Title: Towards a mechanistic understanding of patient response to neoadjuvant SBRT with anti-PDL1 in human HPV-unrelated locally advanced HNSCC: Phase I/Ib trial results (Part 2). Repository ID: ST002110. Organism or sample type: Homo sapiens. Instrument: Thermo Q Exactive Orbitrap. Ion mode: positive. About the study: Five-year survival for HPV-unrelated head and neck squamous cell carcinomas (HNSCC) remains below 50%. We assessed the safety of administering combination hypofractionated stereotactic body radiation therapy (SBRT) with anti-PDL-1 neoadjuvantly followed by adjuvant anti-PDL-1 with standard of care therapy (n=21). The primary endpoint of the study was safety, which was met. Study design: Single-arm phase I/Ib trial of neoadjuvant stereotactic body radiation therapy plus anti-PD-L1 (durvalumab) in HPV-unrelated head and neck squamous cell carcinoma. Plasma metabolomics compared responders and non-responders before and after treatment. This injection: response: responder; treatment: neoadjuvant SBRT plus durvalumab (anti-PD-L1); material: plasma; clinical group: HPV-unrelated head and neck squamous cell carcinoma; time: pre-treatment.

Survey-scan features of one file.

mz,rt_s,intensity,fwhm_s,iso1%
838.629,182,3.5e3,4,-
724.544,182,2.6e3,5,-
772.617,182,1.7e3,5,-
816.588,182,1.7e3,3,-
862.508,182,1.7e3,5,-
343.787,182,1.5e3,4,-
643.587,182,1.4e3,5,-
138.906,183,4.6e3,16,-
80.948,183,8.2e4,17,-
121.974,183,4.1e4,18,-
120.102,183,2.7e3,5,-
604.311,183,2.6e3,7,-
754.061,183,2.2e3,8,-
840.517,183,2.1e3,4,-
753.053,183,1.9e3,4,-
741.529,183,1.7e3,3,-
121.023,183,1.6e3,3,-
340.348,183,1.4e3,5,-
137.096,183,1.3e3,5,-
195.993,183,1.2e3,4,-
546.353,184,2.4e4,10,28
122.924,184,6.6e3,5,-
334.310,184,4.0e3,3,-
107.967,184,3.4e3,18,-
768.074,184,2.2e3,4,-
783.515,184,2.0e3,4,-
106.950,184,1.9e3,16,-
364.357,184,1.8e3,5,-
856.582,184,1.3e3,5,-
129.958,184,1.3e3,3,-
132.035,185,4.7e3,6,-
152.047,185,2.6e3,4,-
181.930,185,2.4e3,12,-
70.048,185,1.2e3,5,-
140.082,185,3.8e4,2,-
123.971,185,1.3e4,17,-
84.057,186,1.0e4,4,-
140.903,186,3.5e3,6,-
112.519,186,2.4e3,10,-
224.011,186,1.7e3,5,-
352.357,187,5.9e3,3,-
395.220,187,4.7e3,2,-
187.126,187,3.7e3,10,-
256.263,187,3.1e3,6,-
469.388,187,2.7e3,3,-
172.103,187,2.6e3,4,-
438.378,187,2.5e3,4,-
384.347,187,2.4e3,5,-
131.962,187,2.3e3,10,-
782.060,187,2.3e3,6,-
254.190,187,1.9e3,9,-
172.169,187,1.8e3,5,-
171.943,187,1.6e3,7,-
103.955,188,9.1e4,9,-
105.953,188,4.0e4,5,-
179.093,188,2.4e4,2,-
136.087,188,1.4e4,2,-
137.025,188,2.2e3,6,-
123.100,188,1.1e3,4,-
81.045,188,9.2e4,2,-
140.082,188,5.4e4,2,-
99.055,188,2.6e4,5,-
71.060,188,1.2e4,3,-
98.071,188,8.6e3,2,-
152.082,188,5.7e3,3,-
110.522,188,2.7e3,10,-
172.976,188,1.9e3,8,-
807.068,188,1.5e3,3,-
190.097,188,1.5e3,3,-
227.154,189,1.8e3,10,-
182.018,189,1.2e3,9,-
115.086,189,3.4e3,9,-
328.321,189,3.1e3,2,-
130.095,189,2.8e3,21,-
85.067,189,1.9e3,10,-
98.096,189,1.7e3,10,-
78.031,189,1.5e3,3,-
380.209,190,4.4e3,3,-
214.180,190,2.5e3,13,-
240.232,190,1.8e3,7,-
104.107,190,1.9e4,3,-
158.154,190,5.8e3,11,-
233.110,190,4.6e3,26,-
283.263,190,3.3e3,2,-
132.102,190,2.5e3,8,-
103.075,190,2.3e3,19,-
195.123,190,2.2e3,5,-
152.047,190,2.1e3,13,-
212.164,190,1.8e3,7,-
116.071,190,1.7e3,10,-
137.107,190,1.6e3,3,-
115.095,190,1.6e3,7,-
81.045,191,8.6e4,2,-
140.082,191,7.8e4,2,-
179.093,191,2.8e4,2,-
99.055,191,2.6e4,2,-
98.071,191,1.3e4,3,-
71.060,191,1.0e4,3,-
152.082,191,8.3e3,2,-
72.044,191,7.2e3,5,-
100.039,191,4.5e3,2,-
75.055,191,3.7e3,2,-
299.110,191,2.4e3,7,-
96.064,191,2.3e3,5,-
550.628,191,2.2e3,13,-
252.174,191,2.2e3,13,-
93.057,191,2.0e3,7,-
231.251,191,2.1e3,6,-
676.547,191,2.0e3,3,-
129.958,191,1.4e3,5,-
752.520,191,1.4e3,4,-
520.339,192,2.3e5,9,29
542.321,192,8.0e4,8,27
105.953,192,4.9e4,9,-
766.573,192,9.7e3,30,67
600.279,192,8.8e3,4,-
354.285,192,4.3e3,8,-
833.650,192,3.2e3,20,-
252.196,192,2.6e3,4,-
143.981,192,2.2e3,20,-
184.112,192,2.2e3,11,-
781.617,192,1.8e3,11,-
795.607,192,1.8e3,16,-
296.294,192,1.7e3,4,-
742.534,192,1.7e3,4,-
400.764,192,1.5e3,3,-
80.948,192,9.9e4,3,-
79.990,192,6.1e3,6,-
602.277,192,3.5e3,5,-
770.602,192,2.2e3,9,-
790.621,192,1.9e3,9,-
175.954,192,1.9e3,6,-
112.021,192,1.8e3,7,-
261.130,192,1.4e3,4,-
310.310,193,6.7e3,5,-
558.295,193,6.1e3,7,30
774.599,193,2.9e3,5,-
116.082,193,2.0e3,8,-
73.076,193,1.2e3,11,-
85.040,193,2.5e4,3,-
98.071,193,1.3e4,2,-
140.996,193,2.5e3,40,-
148.112,193,2.2e3,6,-
731.540,193,1.9e3,8,-
227.010,193,1.8e3,5,-
809.083,193,1.7e3,3,-
784.076,193,1.7e3,6,-
745.557,193,1.6e3,4,-
730.593,194,2.6e3,17,-
144.113,194,1.6e3,9,-
122.071,194,1.8e4,3,-
152.082,194,6.1e3,4,-
137.082,194,6.0e3,3,-
135.066,194,4.5e3,3,-
164.998,194,2.7e3,5,-
151.123,194,1.6e3,6,-
482.405,194,1.4e3,4,-
112.112,194,1.4e3,8,-
108.068,194,1.4e3,5,-
80.948,195,1.4e5,14,-
121.974,195,6.9e4,7,-
82.945,195,4.4e4,17,-
88.112,195,3.5e4,22,-
104.107,195,1.8e4,2,-
132.003,195,1.5e4,18,-
84.057,195,1.2e4,9,-
148.993,195,5.2e3,13,-
135.084,195,4.8e3,18,-
181.930,195,3.6e3,5,-
103.095,195,3.6e3,4,-
106.000,195,3.5e3,6,-
130.533,195,3.3e3,24,-
196.865,195,2.9e3,4,-
120.102,195,2.7e3,6,-
763.595,195,2.3e3,7,-
89.507,195,2.1e3,9,-
214.253,195,1.3e3,6,-
140.082,195,8.3e4,2,5
179.093,195,3.3e4,2,-
149.082,195,7.2e3,5,-
85.076,195,6.9e3,5,-
106.039,195,4.4e3,14,-
87.092,195,3.7e3,3,-
689.559,195,2.8e3,7,-
133.063,195,2.6e3,15,-
99.092,195,2.4e3,4,-
219.976,195,2.2e3,23,-
743.575,195,2.1e3,6,-
802.535,195,1.8e3,7,-
779.539,195,1.7e3,8,-
788.555,196,3.0e3,24,-
767.068,196,2.6e3,6,-
783.514,196,2.2e3,12,-
771.571,196,2.2e3,9,-
773.652,196,1.6e3,5,-
98.512,196,1.5e3,6,-
369.428,196,1.4e3,6,-
213.983,196,6.4e3,19,-
111.522,196,4.6e3,9,-
216.922,196,3.4e3,15,-
797.587,196,2.7e3,24,-
139.087,196,2.4e3,17,-
192.138,196,1.8e3,15,-
158.964,197,5.1e3,17,-
98.919,197,3.9e3,13,-
130.050,198,1.9e3,20,-
359.240,199,4.9e3,6,-
741.526,199,4.2e3,12,-
866.539,199,4.0e3,10,-
744.588,199,2.9e3,18,-
841.526,199,2.5e3,6,-
333.334,199,2.2e3,7,-
190.902,199,2.1e3,10,-
195.157,199,1.7e3,8,-
172.956,199,7.1e3,17,-
794.565,199,6.4e3,4,71
203.933,199,5.4e3,14,-
236.998,199,4.3e3,9,-
790.534,199,3.9e3,6,-
231.928,199,3.4e3,7,-
558.295,199,3.4e3,4,-
795.068,199,3.0e3,17,149
176.953,199,2.9e3,18,-
430.376,199,2.7e3,7,-
768.074,199,2.6e3,4,-
824.553,199,2.6e3,8,-
231.251,199,2.4e3,21,-
781.052,199,2.3e3,4,-
375.214,199,1.9e3,5,-
155.154,199,1.8e3,10,-
689.559,199,1.7e3,5,-
137.107,199,1.7e3,7,-
116.082,199,1.6e3,4,-
91.504,199,1.4e3,5,-
110.020,200,2.8e4,36,-
104.107,200,1.9e4,3,-
107.967,200,6.3e3,5,-
163.001,200,4.8e3,15,-
162.907,200,4.3e3,6,-
148.935,200,4.0e3,7,-
800.672,200,1.6e3,4,-
140.082,200,1.0e5,3,6
179.093,200,4.0e4,5,-
122.071,200,2.9e4,4,-
163.098,200,2.8e4,7,8
136.087,200,1.8e4,3,-
161.082,200,1.8e4,6,-
124.050,200,1.4e4,5,-
84.057,200,1.3e4,10,-
96.922,200,1.2e4,4,-
110.071,200,1.0e4,4,-
137.082,200,1.0e4,3,-
152.082,200,1.0e4,6,-
120.056,200,9.2e3,3,-
149.082,200,8.5e3,7,-
148.087,200,7.8e3,12,-
108.055,200,7.6e3,5,-
217.979,200,6.7e3,11,-
154.097,200,5.8e3,5,-
140.904,200,5.8e3,4,-
76.039,200,5.7e3,5,-
218.103,200,5.2e3,11,-
179.933,200,5.1e3,7,-
141.102,200,5.1e3,5,-
160.074,200,4.9e3,5,-
147.066,200,4.9e3,3,-
200.093,200,4.8e3,15,-
165.077,200,4.5e3,5,-
839.512,200,4.3e3,8,-
132.055,200,4.2e3,5,-
150.103,200,3.9e3,5,-
197.103,200,3.6e3,11,-
150.066,200,3.5e3,5,-
798.538,200,3.4e3,21,-
112.519,200,3.0e3,13,-
261.130,200,2.9e3,4,-
191.093,200,2.8e3,13,-
125.084,200,2.7e3,10,-
141.066,200,2.6e3,6,-
86.060,200,2.5e3,7,-
767.541,200,2.4e3,3,-
112.087,200,2.2e3,3,-
604.311,200,2.0e3,5,-
865.527,200,1.8e3,11,-
725.527,200,1.7e3,10,-
823.545,200,1.6e3,4,-
399.308,200,1.2e3,5,-
105.953,201,6.4e4,8,-
90.977,201,2.9e4,18,-
123.971,201,2.0e4,16,-
141.983,201,1.5e4,33,-
830.567,201,1.0e4,15,-
138.906,201,9.7e3,11,-
768.552,201,9.4e3,7,59
429.372,201,8.7e3,5,-
154.990,201,8.1e3,23,-
121.063,201,5.9e3,5,-
102.068,201,5.3e3,11,-
102.055,201,5.3e3,24,-
167.093,201,4.0e3,8,-
783.068,201,3.8e3,7,-
796.075,201,3.4e3,11,-
792.588,201,3.2e3,16,-
155.118,201,3.2e3,9,-
111.055,201,2.9e3,8,-
753.588,201,2.9e3,14,-
867.543,201,2.9e3,3,-
224.011,201,2.8e3,14,-
797.528,201,2.8e3,8,-
809.648,201,2.6e3,13,-
212.201,201,2.6e3,36,-
778.535,201,2.6e3,12,-
781.616,201,2.5e3,4,-
814.624,201,2.3e3,5,-
443.334,201,2.3e3,8,-
794.060,201,2.0e3,9,-
196.017,201,2.0e3,7,-
273.167,201,2.0e3,5,-
746.508,201,1.9e3,5,-
93.057,201,1.9e3,8,-
482.404,201,1.9e3,5,-
790.620,201,1.8e3,4,-
82.053,201,1.6e3,4,-
81.045,201,1.6e5,3,5
113.071,201,1.0e5,4,4
99.055,201,6.3e4,3,-
100.063,201,5.8e4,2,-
85.040,201,3.9e4,3,-
95.060,201,3.2e4,5,-
98.071,201,2.4e4,5,-
138.066,201,1.9e4,5,-
484.354,201,1.7e4,5,-
72.068,201,1.7e4,3,-
71.060,201,1.6e4,3,-
68.050,201,8.7e3,7,-
117.066,201,8.4e3,5,-
72.044,201,8.3e3,5,-
100.039,201,7.9e3,4,-
96.055,201,7.8e3,4,-
82.065,201,7.1e3,5,-
109.076,201,6.3e3,4,-
96.068,201,6.0e3,8,-
98.047,201,5.9e3,4,-
107.060,201,5.5e3,5,-
153.089,201,5.1e3,4,-
123.055,201,4.7e3,5,-
840.521,201,4.6e3,12,-
126.066,201,4.4e3,8,-
87.055,201,4.1e3,6,-
159.076,201,3.8e3,10,-
131.081,201,3.7e3,4,-
110.522,201,3.4e3,12,-
118.050,201,3.1e3,5,-
97.063,201,3.1e3,5,-
112.063,201,3.1e3,10,-
205.017,201,3.1e3,31,-
94.052,201,2.6e3,14,-
108.068,201,1.8e3,6,-
75.055,202,4.0e3,7,-
513.389,202,3.2e3,3,-
753.053,202,2.4e3,10,-
742.532,202,2.0e3,6,-
791.539,202,1.9e3,11,-
774.599,202,1.8e3,10,-
366.373,202,2.3e4,4,23
174.090,202,3.6e3,12,-
797.622,202,1.8e3,4,-
489.310,203,1.5e4,5,37
182.985,203,1.3e4,18,-
838.509,203,9.4e3,7,-
284.294,203,8.3e3,2,-
740.521,203,8.1e3,7,-
748.526,203,4.3e3,4,-
198.862,203,3.5e3,13,-
129.066,203,2.8e3,35,-
164.998,203,2.3e3,7,-
226.951,203,2.2e3,13,-
341.266,203,1.9e3,7,-
134.071,203,7.7e3,3,-
175.098,203,7.5e3,3,-
135.066,203,6.8e3,5,-
135.079,203,6.5e3,16,-
180.096,203,3.7e3,11,-
177.113,203,2.5e3,6,-
204.088,203,2.2e3,6,-
411.265,204,2.8e4,5,21
112.020,204,1.3e3,4,-
310.310,205,4.2e4,3,22
138.995,205,2.8e3,20,-
133.063,206,3.0e3,20,-
171.943,206,2.4e3,26,-
727.563,206,1.8e3,3,-
782.059,206,1.7e3,3,-
144.837,206,1.5e3,6,-
73.076,206,1.4e3,6,-
81.045,206,9.9e4,3,5
140.082,206,8.0e4,4,-
99.055,206,3.1e4,3,-
163.098,206,2.7e4,5,-
98.071,206,1.7e4,3,-
